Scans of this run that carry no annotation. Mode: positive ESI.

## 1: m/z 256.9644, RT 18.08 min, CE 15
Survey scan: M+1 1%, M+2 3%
High (above 50% of base peak) | 61.908; 61.961; 71.052; 72.916; 72.954; 77.038; 97.066; 111.983; 130.088; 169.062; 171.907; 175.222; 177.960; 180.942; 188.960; 193.021; 194.973; 224.753; 242.113; 243.104; 243.752
Mid (10-50%) | 52.064; 60.905; 67.096; 70.031; 154.932; 177.026; 183.177; 184.005; 204.821; 211.050; 230.040; 243.796; 244.879; 245.050; 250.035

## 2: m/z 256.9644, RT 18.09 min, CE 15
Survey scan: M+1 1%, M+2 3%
High (above 50% of base peak) | 54.035; 104.035; 142.051; 153.934; 189.059; 192.983
Mid (10-50%) | 83.084; 133.015; 146.090; 158.016; 191.002; 192.003; 192.977

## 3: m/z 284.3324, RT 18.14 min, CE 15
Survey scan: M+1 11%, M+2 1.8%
High (above 50% of base peak) | 284.330
Mid (10-50%) | 100.091
Low (below 10%) | 57.040; 60.079; 74.981; 86.986; 90.058; 91.026; 103.932; 109.920; 116.866; 136.979; 137.866; 141.885; 180.850; 180.962; 183.842; 186.961; 187.793; 190.961; 198.960; 204.851; 206.760; 207.194; 214.976; 215.910; 215.953; 228.176; 235.041; 243.177; 254.152; 259.286; 263.814; 266.201; 267.065; 280.305

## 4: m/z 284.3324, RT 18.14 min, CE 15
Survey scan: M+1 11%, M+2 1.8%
High (above 50% of base peak) | 284.333
Mid (10-50%) | 171.933; 189.859; 200.898; 207.154; 261.267
Low (below 10%) | 120.083; 184.192; 198.114; 206.993; 222.067; 224.046; 227.008; 228.255; 252.947; 273.048

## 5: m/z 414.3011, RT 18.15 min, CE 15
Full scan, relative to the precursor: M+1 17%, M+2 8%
High (above 50% of base peak) | 82.110; 97.037; 105.071; 112.030; 156.185; 158.067; 200.083; 226.900; 264.161; 265.726; 313.703; 339.211; 339.272; 361.143; 376.263; 402.328; 414.306
Mid (10-50%) | 105.973; 140.917; 145.099; 147.116; 158.081; 175.148; 178.176; 257.914; 284.174; 292.190; 295.051; 298.861; 311.178; 336.306; 346.145; 350.066; 353.035; 390.157; 390.827

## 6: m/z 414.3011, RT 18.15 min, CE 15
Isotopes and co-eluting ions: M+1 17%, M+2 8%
High (above 50% of base peak) | 81.071; 105.068; 105.072; 143.085; 143.950; 149.136; 177.126; 199.148; 213.162; 214.145; 216.957; 233.161; 287.147; 374.944; 387.769
Mid (10-50%) | 95.086; 98.975; 147.081; 147.113; 157.102; 159.118; 161.132; 171.125; 185.132; 207.151; 245.184; 256.972; 268.198; 281.022; 340.268; 350.898; 352.313; 371.730; 373.181; 388.725; 409.736

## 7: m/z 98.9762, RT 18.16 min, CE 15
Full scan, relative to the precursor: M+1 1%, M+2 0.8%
High (above 50% of base peak) | 52.600; 62.490; 64.424; 71.212; 73.743
Mid (10-50%) | 60.223; 60.453; 62.394; 66.064; 66.468; 69.648; 70.253; 77.715; 79.553; 80.368; 86.948; 87.804; 94.097; 95.649

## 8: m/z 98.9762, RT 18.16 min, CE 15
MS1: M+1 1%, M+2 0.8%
High (above 50% of base peak) | 51.173

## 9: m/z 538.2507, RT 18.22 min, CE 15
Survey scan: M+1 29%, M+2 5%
High (above 50% of base peak) | 502.229; 538.252
Mid (10-50%) | 132.968; 159.116; 207.032; 216.950; 303.303; 308.212; 334.078; 334.251; 353.088; 354.269; 419.832; 427.209; 459.276; 464.822; 466.093; 471.495; 486.280; 490.589; 504.280; 505.322; 523.287
Low (below 10%) | 150.057; 202.829; 209.922; 313.055; 354.982; 397.274; 431.511; 433.025; 486.844; 487.273; 487.305; 496.950; 518.356

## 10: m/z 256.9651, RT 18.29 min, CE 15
High (above 50% of base peak) | 66.986; 89.079; 100.117; 114.032; 170.156; 192.849; 198.075; 221.830; 234.775; 247.865
Mid (10-50%) | 51.984; 55.982; 74.029; 80.053; 80.909; 81.013; 81.887; 100.897; 101.004; 110.098; 117.072; 135.942; 149.173; 149.183; 151.810; 165.087; 172.016; 183.865; 184.147; 197.174; 197.994; 202.836; 218.776; 220.081; 229.001; 254.061

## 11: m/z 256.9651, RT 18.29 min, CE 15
High (above 50% of base peak) | 51.029; 98.975; 252.785
Mid (10-50%) | 73.058; 75.056; 77.876; 88.977; 102.058; 112.146; 115.965; 133.125; 152.906; 206.116; 218.275

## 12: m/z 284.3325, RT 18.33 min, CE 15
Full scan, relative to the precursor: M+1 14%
High (above 50% of base peak) | 284.335
Mid (10-50%) | 66.912; 68.052; 69.970; 86.948; 115.974; 115.996; 130.057; 224.800; 243.249; 245.976
Low (below 10%) | 63.026; 65.928; 71.055; 74.966; 83.009; 88.095; 91.095; 117.955; 122.989; 132.016; 139.090; 150.018; 167.931; 173.942; 194.921; 215.151; 220.824; 232.964; 237.857; 245.200; 251.113; 252.948; 273.827; 275.728; 279.280

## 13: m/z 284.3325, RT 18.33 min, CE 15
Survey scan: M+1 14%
High (above 50% of base peak) | 284.332
Low (below 10%) | 144.080; 164.153; 176.899; 198.052; 213.167; 225.010; 240.234; 255.153; 268.300

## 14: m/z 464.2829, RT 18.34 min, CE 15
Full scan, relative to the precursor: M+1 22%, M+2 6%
High (above 50% of base peak) | 126.024; 339.268; 464.283
Mid (10-50%) | 74.944; 94.920; 95.085; 117.070; 133.100; 135.116; 137.013; 145.103; 161.135; 194.145; 197.997; 202.095; 204.181; 211.147; 215.180; 229.156; 247.778; 280.155; 306.324; 315.705; 316.157; 321.255; 323.283; 340.273; 383.991; 390.658; 400.163; 412.830; 415.718; 415.728; 430.855; 441.806; 443.787

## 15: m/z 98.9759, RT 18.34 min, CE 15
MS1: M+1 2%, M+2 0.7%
High (above 50% of base peak) | 50.926

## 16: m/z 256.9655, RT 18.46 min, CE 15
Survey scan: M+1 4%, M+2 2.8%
High (above 50% of base peak) | 98.976; 114.017; 127.078; 140.039; 193.186; 252.119
Mid (10-50%) | 106.146; 221.244; 228.855; 252.123

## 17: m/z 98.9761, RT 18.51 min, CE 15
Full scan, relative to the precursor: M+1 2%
High (above 50% of base peak) | 65.900; 73.004; 84.911; 97.116
Mid (10-50%) | 54.060; 81.095

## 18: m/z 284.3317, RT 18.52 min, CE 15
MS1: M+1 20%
High (above 50% of base peak) | 284.331
Low (below 10%) | 57.991; 81.071; 202.967; 222.010; 225.162; 241.998; 264.968; 275.786

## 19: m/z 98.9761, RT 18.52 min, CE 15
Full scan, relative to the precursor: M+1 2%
High (above 50% of base peak) | 55.434; 80.062

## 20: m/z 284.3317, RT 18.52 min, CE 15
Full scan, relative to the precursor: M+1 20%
High (above 50% of base peak) | 284.335
Mid (10-50%) | 165.072
Low (below 10%) | 74.039; 81.067; 133.823; 159.052; 250.191; 259.240

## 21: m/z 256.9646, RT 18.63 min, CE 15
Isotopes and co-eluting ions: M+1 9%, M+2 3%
High (above 50% of base peak) | 98.974; 164.844
Mid (10-50%) | 50.024; 59.023; 70.888; 75.020; 78.892; 81.976; 83.074; 83.086; 87.100; 94.042; 98.032; 100.088; 103.057; 123.846; 130.125; 138.912; 142.031; 142.831; 144.109; 148.049; 172.076; 185.869; 192.982; 199.906; 209.897; 214.815; 223.054; 238.788; 243.922; 244.236; 247.289; 249.261; 250.210; 250.923

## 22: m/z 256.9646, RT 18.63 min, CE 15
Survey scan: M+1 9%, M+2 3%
High (above 50% of base peak) | 98.974; 102.062; 136.922; 153.091; 215.087; 227.134
Mid (10-50%) | 164.149; 171.047; 192.982; 241.963; 245.029

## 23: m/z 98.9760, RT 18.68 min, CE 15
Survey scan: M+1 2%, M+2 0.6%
High (above 50% of base peak) | 83.042; 90.978
Mid (10-50%) | 50.932; 58.069; 60.044; 76.026; 81.009; 93.117

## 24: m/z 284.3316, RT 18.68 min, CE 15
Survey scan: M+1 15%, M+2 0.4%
High (above 50% of base peak) | 284.331
Low (below 10%) | 59.890; 81.070; 98.976; 127.101; 132.081; 161.999; 175.820; 179.102; 203.132; 226.024; 228.771; 270.188

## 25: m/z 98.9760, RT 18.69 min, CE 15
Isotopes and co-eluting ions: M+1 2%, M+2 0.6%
High (above 50% of base peak) | 73.587

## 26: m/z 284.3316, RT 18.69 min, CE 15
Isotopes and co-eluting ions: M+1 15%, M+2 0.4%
High (above 50% of base peak) | 284.333
Low (below 10%) | 98.062; 160.899; 226.900; 228.918; 242.165; 243.282; 250.957

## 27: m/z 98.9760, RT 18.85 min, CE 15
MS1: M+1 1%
High (above 50% of base peak) | 62.970; 69.976; 69.996; 73.052; 74.990; 78.877; 93.102; 97.091
Mid (10-50%) | 59.990; 74.103; 84.992; 89.093; 91.006

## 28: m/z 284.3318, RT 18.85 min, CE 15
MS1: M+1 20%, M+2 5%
High (above 50% of base peak) | 284.331
Low (below 10%) | 52.044; 60.081; 66.035; 131.088; 142.833; 154.192; 168.122; 175.835; 178.963; 204.015; 223.057; 224.919; 250.991; 264.144

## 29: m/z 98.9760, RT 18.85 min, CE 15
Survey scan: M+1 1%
High (above 50% of base peak) | 56.035; 57.189; 84.728

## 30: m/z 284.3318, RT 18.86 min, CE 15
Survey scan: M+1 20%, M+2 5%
High (above 50% of base peak) | 284.333
Low (below 10%) | 125.983; 126.092; 147.118; 150.102; 198.181; 202.972; 210.083; 251.968

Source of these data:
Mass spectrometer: Waters SYNAPT G2-S
